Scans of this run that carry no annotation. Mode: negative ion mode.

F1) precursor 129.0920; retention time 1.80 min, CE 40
54.0277	46
54.2274	41
62.5598	41
63.2999	39
66.6814	59
68.4194	44
73.5104	41
99.5328	45
129.0926	100

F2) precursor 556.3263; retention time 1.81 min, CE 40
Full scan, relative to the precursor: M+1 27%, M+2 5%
78.9590	95
125.0014	27
152.9958	55
180.0197	26
226.2662	12
227.0388	18
227.0620	25
255.2328	100
304.2679	28
403.9911	13
409.2363	94
435.2519	35
494.3239	17

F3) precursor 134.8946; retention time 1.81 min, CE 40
99.9257	5
134.8947	100

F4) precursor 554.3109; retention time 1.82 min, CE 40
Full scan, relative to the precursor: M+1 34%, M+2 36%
59.0135	17
69.9238	13
78.9590	80
125.0003	17
152.9958	66
253.2170	100
255.2328	45
279.2350	15
407.2191	49
433.2340	15
457.4272	10
480.3079	31

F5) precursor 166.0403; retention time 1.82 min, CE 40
74.9908	4
75.9902	3
79.9574	100
80.9652	7
136.0531	2
149.0098	6
150.0095	62

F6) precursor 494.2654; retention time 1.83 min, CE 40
78.9590	15
152.9956	4
182.0588	2
238.0853	6
255.2332	100

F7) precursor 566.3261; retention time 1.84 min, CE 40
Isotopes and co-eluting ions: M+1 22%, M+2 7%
59.0137	16
78.9590	97
152.9952	19
168.0437	12
224.0689	25
238.0856	20
242.0810	11
281.2497	17
283.2404	27
297.2596	18
327.2332	77
341.2489	100
506.3250	12
566.3259	56

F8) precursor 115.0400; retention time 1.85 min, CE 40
65.8680	20
93.8392	16
97.9313	100

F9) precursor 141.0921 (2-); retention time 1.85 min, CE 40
98.9557	72
137.8676	33
139.5577	33
141.0923	100
153.8323	31
177.6936	32
181.1228	32
183.4398	44
195.1394	35
195.1734	34
209.6390	36
216.2345	30
226.3321	46
226.3539	64

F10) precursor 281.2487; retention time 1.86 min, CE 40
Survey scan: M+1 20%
70.3159	1
244.8003	1
281.2488	100

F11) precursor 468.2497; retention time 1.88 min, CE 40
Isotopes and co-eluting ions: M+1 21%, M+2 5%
78.9590	100
96.9698	17
109.9775	4
111.9566	11
122.9852	3
125.0010	24
137.0005	4
152.9958	8
179.0108	3
180.0195	13
195.0061	5
255.2336	33
269.2124	8
451.2452	4

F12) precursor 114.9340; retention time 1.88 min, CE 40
50.9444	5
84.9133	5
97.9312	33
114.9341	100

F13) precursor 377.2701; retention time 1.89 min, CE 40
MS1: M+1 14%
78.9592	4
79.9574	1
152.9955	1
195.1399	3
269.1559	1
278.1165	2
287.1644	1
304.2725	1
313.1812	1
316.1699	1
331.1922	1
377.2694	100

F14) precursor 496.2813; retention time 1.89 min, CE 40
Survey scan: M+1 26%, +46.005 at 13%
78.9590	100
96.9699	14
111.9568	7
125.0009	23
152.9963	16
180.0194	10
238.0841	5
239.0884	5
240.0905	5
255.2332	68
256.2367	76
257.2397	76
283.2640	26
297.2442	12

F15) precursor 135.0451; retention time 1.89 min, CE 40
99.9260	100
135.0451	50

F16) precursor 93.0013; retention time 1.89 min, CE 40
65.0396	100
73.0113	20
74.9907	91
76.9876	42
93.0014	28

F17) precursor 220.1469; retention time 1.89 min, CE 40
55.0362	1
55.0441	1
55.0470	1
148.0531	6
176.0519	1
190.1017	1
205.1235	30
220.1477	100

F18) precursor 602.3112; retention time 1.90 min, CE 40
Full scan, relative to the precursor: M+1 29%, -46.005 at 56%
78.9590	100
99.1386	16
134.0906	15
152.9962	42
160.0741	16
286.2320	16
301.2202	17
316.8231	19
345.8127	20
455.2223	28

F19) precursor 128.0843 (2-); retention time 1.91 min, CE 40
52.3132	8
57.3552	8
71.0137	33
74.0830	8
88.8261	10
113.0607	13
128.0833	9
140.8067	9
141.0918	22
155.1075	17
169.1237	100
183.1385	28
210.7280	8
226.3274	16

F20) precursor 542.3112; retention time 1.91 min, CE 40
59.0137	6
78.9590	65
125.0009	6
152.9960	14
168.0430	4
224.0696	10
238.0858	12
241.2173	4
242.0812	4
256.0966	6
259.2427	5
285.2234	4
303.2332	100
317.2490	73

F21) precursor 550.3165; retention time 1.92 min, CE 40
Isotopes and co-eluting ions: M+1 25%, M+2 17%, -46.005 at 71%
78.9590	89
108.9961	17
148.9065	21
195.1394	21
223.1352	38
224.0688	25
293.2130	100
334.7322	19
423.3521	19

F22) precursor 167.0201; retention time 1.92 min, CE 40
68.9957	33
74.9908	16
76.9699	2
78.9591	9
79.9574	8
93.0014	5
138.9802	4
149.0095	100
150.9889	25
151.0065	26
152.9682	7
167.0201	12

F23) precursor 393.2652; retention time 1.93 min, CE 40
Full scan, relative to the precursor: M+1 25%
78.9590	7
152.9957	1
211.1703	4
304.2388	1
393.2649	100

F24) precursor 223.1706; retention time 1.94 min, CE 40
59.0135	7
59.9671	4
74.9907	97
93.0013	20
96.9599	4
149.0095	78
150.9892	3
179.1448	7
195.1391	4
205.1605	4
206.9974	36
223.1704	100

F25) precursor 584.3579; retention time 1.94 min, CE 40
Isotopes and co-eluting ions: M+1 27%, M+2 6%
77.9193	13
78.9590	100
106.1258	20
125.0010	18
152.9957	56
180.0186	29
212.9854	15
226.1609	20
283.2632	79
304.2520	20
314.3658	14
324.0637	13
437.2679	62

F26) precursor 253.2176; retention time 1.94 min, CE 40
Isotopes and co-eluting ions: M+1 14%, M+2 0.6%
173.0599	1
253.2176	100

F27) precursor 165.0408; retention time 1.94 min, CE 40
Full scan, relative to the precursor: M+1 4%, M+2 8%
72.9932	3
74.9907	11
91.0220	5
119.0502	4
147.0452	15
149.0095	100
165.0409	20

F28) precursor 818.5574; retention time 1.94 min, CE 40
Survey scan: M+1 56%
60.9928	4
78.9590	62
125.0010	28
152.9954	12
163.0171	4
179.0121	5
255.2333	86
279.2332	100
293.2501	6
419.2589	13
494.3236	4
697.4833	15
698.4860	9
741.5402	4

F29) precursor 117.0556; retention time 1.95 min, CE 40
71.0503	14
99.9258	100
110.0830	2
117.0556	12

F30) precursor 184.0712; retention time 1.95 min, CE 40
83.0596	2
138.0656	4
140.0813	100
184.0711	79

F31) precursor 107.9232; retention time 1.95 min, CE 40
99.9259	100
100.9258	6

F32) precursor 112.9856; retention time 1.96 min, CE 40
68.4225	6
68.9957	100
82.8384	6
93.1367	6

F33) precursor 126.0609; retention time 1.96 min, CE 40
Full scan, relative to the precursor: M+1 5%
51.8070	22
126.0608	100

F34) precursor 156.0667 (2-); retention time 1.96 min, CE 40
67.1662	2
68.5684	2
69.1549	2
74.0247	58
74.6219	2
96.0455	4
110.0610	5
112.0768	31
151.9533	2
156.0667	100
243.7496	2
256.4332	2

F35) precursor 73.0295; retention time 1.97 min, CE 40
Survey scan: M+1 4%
50.9436	1
73.0295	100

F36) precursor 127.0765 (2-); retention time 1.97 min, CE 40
58.7109	40
64.8424	41
80.9345	45
82.0930	42
116.9402	45
127.0768	100
131.7441	54
134.5144	49
187.9946	47
196.9635	42
228.4601	57

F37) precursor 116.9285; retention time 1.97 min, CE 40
51.3197	2
60.7922	2
67.5650	2
69.5792	2
72.0536	6
100.9259	100

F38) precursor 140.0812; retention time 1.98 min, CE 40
89.2025	65
140.0812	100

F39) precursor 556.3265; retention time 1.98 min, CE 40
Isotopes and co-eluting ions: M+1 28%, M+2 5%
78.9590	100
87.0699	18
122.0509	19
125.0014	20
152.9964	61
168.8669	19
226.1568	38
226.1793	18
255.2332	60
304.2639	50
409.2378	22
435.2503	23
483.8879	19
487.4097	19

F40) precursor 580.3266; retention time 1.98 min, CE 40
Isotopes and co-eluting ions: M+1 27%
78.9591	68
88.9598	19
125.0010	29
152.9960	68
221.1402	20
224.9006	23
227.1022	43
279.2330	100
304.2680	46
327.8939	20
334.8506	22
433.2369	86
480.7535	22

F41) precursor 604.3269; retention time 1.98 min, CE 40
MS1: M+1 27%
78.9590	100
152.9967	69
251.9137	37
321.0099	46
457.2367	66

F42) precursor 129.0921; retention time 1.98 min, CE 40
55.4756	12
64.7907	11
94.2915	15
103.1403	12
129.0924	100

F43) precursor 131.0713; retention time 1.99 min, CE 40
85.0658	100

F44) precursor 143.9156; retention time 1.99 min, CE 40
74.0248	7
99.9258	100
143.9158	8

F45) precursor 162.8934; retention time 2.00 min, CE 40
78.9593	2
89.0432	1
116.9205	1
119.0502	1
133.0661	1
145.8904	6
162.8935	100

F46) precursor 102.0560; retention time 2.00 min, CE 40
73.0295	89
102.0559	100

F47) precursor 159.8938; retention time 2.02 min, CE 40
113.9262	2
142.8913	7
159.8940	100

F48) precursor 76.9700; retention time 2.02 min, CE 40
51.9348	1
59.9672	3
59.9853	2
76.9701	100

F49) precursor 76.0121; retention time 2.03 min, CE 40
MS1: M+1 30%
54.3213	15
60.9667	47
64.7333	17
65.7266	18
76.0122	100

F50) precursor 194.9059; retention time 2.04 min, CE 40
116.9286	4
117.9286	9
135.0088	4
160.8916	6
177.8953	100
178.9030	13
181.0018	10

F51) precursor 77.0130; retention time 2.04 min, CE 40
59.9671	53
59.9851	100
61.9640	16
77.0129	23

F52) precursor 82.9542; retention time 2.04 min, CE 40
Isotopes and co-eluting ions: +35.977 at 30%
55.0189	1
66.9592	6
82.9542	100

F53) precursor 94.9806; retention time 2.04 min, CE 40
52.0186	3
66.8671	3
68.8565	3
77.9696	100
79.9577	4
82.6975	2
85.5341	3

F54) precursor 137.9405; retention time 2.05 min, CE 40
77.9653	7
108.0217	100
111.9375	36
117.0587	4
137.9404	16

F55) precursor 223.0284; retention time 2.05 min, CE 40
59.9671	1
74.9907	12
78.9588	2
93.0011	3
116.9284	3
120.0207	1
149.0099	10
206.9974	5
223.0285	100

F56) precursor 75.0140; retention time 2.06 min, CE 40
56.4287	100

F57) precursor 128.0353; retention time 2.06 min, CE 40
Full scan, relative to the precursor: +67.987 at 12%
71.7090	20
86.7289	22
119.2937	21
128.0356	100

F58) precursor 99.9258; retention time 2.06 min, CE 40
52.5976	1
61.9567	1
99.9259	100

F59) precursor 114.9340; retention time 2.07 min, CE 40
95.2455	2
97.9313	32
114.9341	100

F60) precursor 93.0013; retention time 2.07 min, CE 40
65.0396	92
73.0115	30
74.9909	100
76.9876	52
93.0014	30

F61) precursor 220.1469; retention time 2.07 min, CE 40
55.0365	1
55.0391	1
55.0441	1
55.0470	1
96.9200	1
148.0530	7
204.1156	1
205.1234	30
220.1476	100

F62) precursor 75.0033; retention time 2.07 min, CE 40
50.0832	100

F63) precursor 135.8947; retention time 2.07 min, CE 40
100.9256	4
109.9420	100
135.8948	90

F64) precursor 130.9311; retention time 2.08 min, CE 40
55.4242	7
58.6234	7
72.2178	9
82.3490	8
87.7350	8
89.4575	8
115.1237	8
119.3114	7
130.9311	100

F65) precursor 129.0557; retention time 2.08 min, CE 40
62.4045	89
85.0187	100
91.4837	98
117.5868	83

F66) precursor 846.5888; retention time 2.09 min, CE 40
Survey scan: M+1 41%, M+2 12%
59.0576	8
78.9591	86
113.8823	11
125.0007	30
152.9965	19
279.2337	100
281.2478	9
283.2653	87
366.3073	9
447.2893	18
451.1467	9
522.0068	10
725.5145	14
726.5173	16

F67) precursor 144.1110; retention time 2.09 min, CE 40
99.9258	100
120.1197	4
144.1109	6

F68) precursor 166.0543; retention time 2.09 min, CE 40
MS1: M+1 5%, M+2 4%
68.9958	100
74.9908	4
78.9590	4
79.9574	59
80.9569	8
80.9654	3
83.0139	5
93.0014	2
132.8682	2
137.0574	2
149.0095	14
150.9892	4
151.0070	23

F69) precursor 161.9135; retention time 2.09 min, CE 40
115.9208	100
144.8911	7
161.9136	16

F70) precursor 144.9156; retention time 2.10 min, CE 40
50.5366	19
64.1406	20
72.7298	22
100.9257	100

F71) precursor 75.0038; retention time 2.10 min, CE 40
64.1775	100

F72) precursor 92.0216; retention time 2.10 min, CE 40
60.9668	7
74.9908	28
75.9902	100
85.9992	5
92.0212	8

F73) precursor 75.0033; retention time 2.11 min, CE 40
53.9735	76
70.3546	100
71.2233	92

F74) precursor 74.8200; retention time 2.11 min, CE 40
53.5080	81
55.6743	100

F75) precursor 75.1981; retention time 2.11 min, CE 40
67.3539	100

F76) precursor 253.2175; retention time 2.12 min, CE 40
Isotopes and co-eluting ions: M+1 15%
173.0602	1
253.2176	100

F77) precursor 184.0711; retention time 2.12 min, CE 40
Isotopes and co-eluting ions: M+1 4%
83.0597	3
138.0656	4
140.0814	100
184.0712	78

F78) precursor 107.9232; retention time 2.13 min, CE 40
99.9258	100
100.9260	6
107.9234	3

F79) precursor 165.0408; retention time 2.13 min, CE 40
74.9907	9
91.0221	4
93.0015	4
121.0294	4
149.0096	100
165.0411	19

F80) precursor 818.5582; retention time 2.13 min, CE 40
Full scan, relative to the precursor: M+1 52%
78.9591	65
125.0009	33
134.9859	5
152.9967	13
163.0168	5
179.0110	4
255.2334	89
279.2332	100
293.2477	4
419.2567	10
671.4643	6
697.4781	15
698.4879	9
706.3190	4

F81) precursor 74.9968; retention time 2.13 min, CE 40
53.7764	100
56.1639	76

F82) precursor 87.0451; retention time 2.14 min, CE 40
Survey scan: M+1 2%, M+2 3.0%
58.4239	3
70.6062	3
71.3385	5
78.9590	6
87.0452	100

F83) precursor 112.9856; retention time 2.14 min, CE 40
59.3325	3
68.9957	100
86.0255	4

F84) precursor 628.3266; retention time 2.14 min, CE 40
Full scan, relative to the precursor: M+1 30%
78.9590	100
148.9357	32
152.9959	78
198.9291	38
499.7660	45

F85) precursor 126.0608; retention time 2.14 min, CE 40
51.9258	46
55.9125	37
79.0488	44
93.9995	39
126.0609	100

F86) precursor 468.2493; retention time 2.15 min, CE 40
78.9591	100
111.9565	12
113.0687	10
125.0010	31
180.0198	22
255.2333	44
304.2562	13
366.9028	10
390.6519	10
465.2340	10

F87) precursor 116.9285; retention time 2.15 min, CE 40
52.2800	2
62.3133	2
79.2378	2
87.1273	2
100.9259	100
107.7921	2
109.2992	2
111.0978	2

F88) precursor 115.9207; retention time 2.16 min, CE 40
51.9085	2
99.9259	46
115.9208	100

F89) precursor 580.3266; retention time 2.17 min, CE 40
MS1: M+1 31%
78.9591	85
93.0253	8
125.0008	12
152.9958	100
171.0074	9
227.0987	16
251.8493	8
279.2341	83
301.3712	9
304.2457	17
433.2370	66
459.2521	18

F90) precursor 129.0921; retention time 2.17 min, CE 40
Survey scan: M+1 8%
77.8461	11
129.0923	100

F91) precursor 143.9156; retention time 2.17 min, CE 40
51.9908	3
99.9258	100
131.8501	3
143.9153	7

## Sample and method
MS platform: Thermo Q Exactive HF-X Orbitrap
Run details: method: negative ion data-dependent MS/MS; run type: pooled QC; material: Blood (serum); chromatography: HILIC; SeQuant ZIC- pHILIC (150 x 2.1mm,5um)
Dataset: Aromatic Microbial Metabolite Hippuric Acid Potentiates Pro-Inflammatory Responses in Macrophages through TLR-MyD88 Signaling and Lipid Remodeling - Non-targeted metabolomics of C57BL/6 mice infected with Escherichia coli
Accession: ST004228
